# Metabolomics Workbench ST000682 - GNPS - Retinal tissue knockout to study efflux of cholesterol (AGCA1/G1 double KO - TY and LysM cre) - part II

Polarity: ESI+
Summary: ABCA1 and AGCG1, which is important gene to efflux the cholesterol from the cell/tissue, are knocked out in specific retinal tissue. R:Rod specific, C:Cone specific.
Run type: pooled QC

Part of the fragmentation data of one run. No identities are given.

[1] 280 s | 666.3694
666.3650:821 664.2523:19 659.2639:739 621.3109:857 569.2401:13 565.2472:190 509.1837:999 453.1208:443 433.1540:76 397.0561:78 377.0860:13 335.1784:50 297.1267:11 279.1138:64 271.2043:33 241.0625:14 223.0520:44

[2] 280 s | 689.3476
689.3458:115 666.4670:13 666.3682:945 659.4901:13 659.2684:558 657.1724:14 621.3109:999 565.2488:155 551.4942:14 509.1844:809 507.5652:12 453.1230:272 433.1577:73 415.1586:11 397.0663:44 377.0939:17 335.1751:33 279.1165:45 271.2047:27 223.0507:28 69.0477:48

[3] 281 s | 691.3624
691.3670:370 689.5004:10 689.3954:31 689.3674:41 689.3434:98 666.4482:26 666.3660:999 659.3415:20 659.2629:531 648.3125:14 647.3102:17 646.3500:10 629.3276:13 621.3143:930 591.5047:13 565.2543:210 513.1638:12 509.1833:615 453.1215:247 433.1523:64 397.0585:49 377.0946:10 335.1824:31 297.1198:31 279.1247:11 279.1103:33 271.2004:28 223.0463:13 71.0618:185 69.0478:12

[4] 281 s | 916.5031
916.4899:45 749.4196:20 749.3851:15 731.3914:19 709.4178:891 694.4032:59 666.3661:11 638.3366:387 621.3082:999 565.2474:92 509.1850:56 335.1783:21 129.1008:11

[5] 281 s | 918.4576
918.4598:235 916.4752:21 831.4305:21 749.4074:20 731.3843:10 709.4177:530 694.3992:27 640.3433:39 639.3527:21 638.3375:287 623.3193:67 622.3140:47 621.3122:999 565.2482:120 509.1825:70 503.1836:128 335.1763:17

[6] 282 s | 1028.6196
1028.6129:81 1011.5745:10 918.4618:199 831.4244:43 749.4175:17 709.4179:251 694.3967:12 640.3412:22 639.3397:23 638.3344:430 623.3176:56 622.3099:46 621.3107:999 565.2467:86 521.1989:11 509.1835:46 503.1841:147 391.2826:19 335.1756:15

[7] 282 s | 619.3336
509.1835:999 453.1215:199 397.0560:56 297.1235:19 279.1146:47 241.0604:48 223.0514:274 205.0410:11 175.0122:11 159.0778:12 141.0689:11

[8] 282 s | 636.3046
619.3063:11 509.1827:999 453.1214:178 397.0762:16 397.0582:36 297.1354:11 279.1132:40 241.0568:42 223.0509:172 205.0428:12

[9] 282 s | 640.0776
623.3156:999 622.3141:203 621.3302:22 567.2535:326 566.2509:117 565.2470:11 511.1902:300 510.1877:200 509.1865:76 455.1280:68 454.1252:62 453.1223:29 398.0621:11 337.1833:41 336.1805:55 335.1760:35 281.1198:23 280.1166:41 279.1140:35 273.2116:20 272.2085:31 271.2046:24 225.0568:13 224.0543:29 223.0510:41 216.1450:12 215.1418:12

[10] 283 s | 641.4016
624.3188:999 623.3177:213 622.3230:15 568.2568:139 567.2535:97 566.2460:21 512.1930:127 511.1913:202 510.1882:84 509.1824:12 456.1298:24 455.1291:59 454.1266:38 338.1844:11 337.1834:24 336.1804:24 335.1769:12 281.1196:19 280.1166:24 279.1127:20 273.2115:14 272.2086:18 271.2036:12 225.0570:12 224.0545:22 223.0519:25

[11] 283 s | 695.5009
695.5024:552 641.3471:103 624.3211:999 623.3170:58 622.3230:12 580.5360:31 568.2551:185 567.2563:67 512.1950:263 511.1920:190 510.1902:45 456.1324:56 455.1270:75 454.1266:28 399.0706:12 338.1865:14 337.1847:23 336.1770:22 335.1724:13 282.1214:12 281.1214:30 280.1170:26 279.1175:18 273.2101:14 272.2092:19 271.2094:10 225.0573:18 224.0547:28 223.0504:27 74.0970:29

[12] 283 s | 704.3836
704.3854:26 695.5035:999 695.4055:372 669.1758:18 644.2993:46 641.3455:71 624.3195:812 623.3276:20 623.3077:18 622.3293:15 621.3060:40 580.5349:61 568.2587:112 567.2517:58 512.1945:179 511.1933:101 510.1942:19 456.1327:28 455.1282:40 454.1286:26 447.1182:29 431.0842:28 430.0896:19 429.0966:13 373.1003:46 372.0994:15 371.1056:25 361.0252:13 357.0640:33 356.0722:22 355.0677:19 299.0655:17 281.1180:17 225.0597:20 223.0599:22 84.0816:43
